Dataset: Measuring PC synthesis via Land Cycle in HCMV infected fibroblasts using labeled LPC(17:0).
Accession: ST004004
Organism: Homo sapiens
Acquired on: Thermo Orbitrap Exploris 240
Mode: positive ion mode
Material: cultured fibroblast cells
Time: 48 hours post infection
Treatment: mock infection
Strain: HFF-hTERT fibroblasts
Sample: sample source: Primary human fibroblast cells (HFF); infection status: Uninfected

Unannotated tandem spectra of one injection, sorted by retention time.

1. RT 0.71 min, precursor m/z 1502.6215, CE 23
#m/e,Relative
233.2746,770
282.0102,722
386.3029,844
419.6890,935
506.4792,948
508.2525,982
1428.3729,1000

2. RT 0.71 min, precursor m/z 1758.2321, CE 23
#m/e,Relative
179.4588,909
238.1165,755
279.1860,1000
378.7001,802
494.5588,752
778.6223,919
812.9828,905

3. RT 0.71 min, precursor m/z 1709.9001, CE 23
#m/e,Relative
184.6611,799
207.0435,866
274.9793,710
280.1682,860
515.8521,850
646.7239,790
909.4460,913
1102.6106,894
1161.6392,841
1213.2650,1000
1618.1000,895

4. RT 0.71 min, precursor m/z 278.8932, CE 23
#m/e,Relative
99.6445,1000
112.2708,852
171.7047,946
235.3704,980

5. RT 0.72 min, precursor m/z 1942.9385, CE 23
#m/e,Relative
159.7996,778
184.3469,721
202.0659,713
250.4333,789
270.9551,747
362.4574,762
468.1364,815
613.4792,768
639.6258,687
1060.5999,773
1181.3779,762
1339.8046,1000
1432.0258,893

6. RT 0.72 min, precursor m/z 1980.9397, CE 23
#m/e,Relative
152.6694,920
166.7713,809
203.7194,1000
225.0621,880
464.0436,954
1421.0326,1000

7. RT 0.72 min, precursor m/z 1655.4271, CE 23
#m/e,Relative
158.9051,870
214.9557,857
258.4593,771
261.5614,1000
263.5291,881
283.8941,813
293.0787,745
297.1140,820
1175.6219,913

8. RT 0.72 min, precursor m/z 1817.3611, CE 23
#m/e,Relative
172.3471,832
227.6479,812
247.0079,746
542.0847,807
598.0197,723
879.2274,769
1144.0756,1000
1463.8129,933

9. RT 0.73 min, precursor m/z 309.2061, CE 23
#m/e,Relative
52.9401,844
60.9696,938
79.9097,767
98.9135,946
142.8616,1000
189.0351,909

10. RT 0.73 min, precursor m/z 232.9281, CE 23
#m/e,Relative
61.0579,847
88.9782,1000
89.9837,736
119.0799,794
124.0079,865

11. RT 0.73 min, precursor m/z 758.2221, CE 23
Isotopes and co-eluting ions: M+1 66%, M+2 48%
#m/e,Relative
107.9668,55
149.0450,90
156.9283,46
167.0558,90
178.8100,42
221.0847,153
239.0952,244
259.2828,53
268.7918,44
281.0510,306
295.1033,93
299.0616,1000
341.0194,93
355.0704,403
359.0289,410
394.1188,42
415.0364,447
429.0886,610
503.1071,583
758.2203,99

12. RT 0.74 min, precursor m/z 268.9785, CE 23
#m/e,Relative
67.0489,877
74.0968,1000
120.0902,872
139.1147,932
228.2474,959
242.8490,938
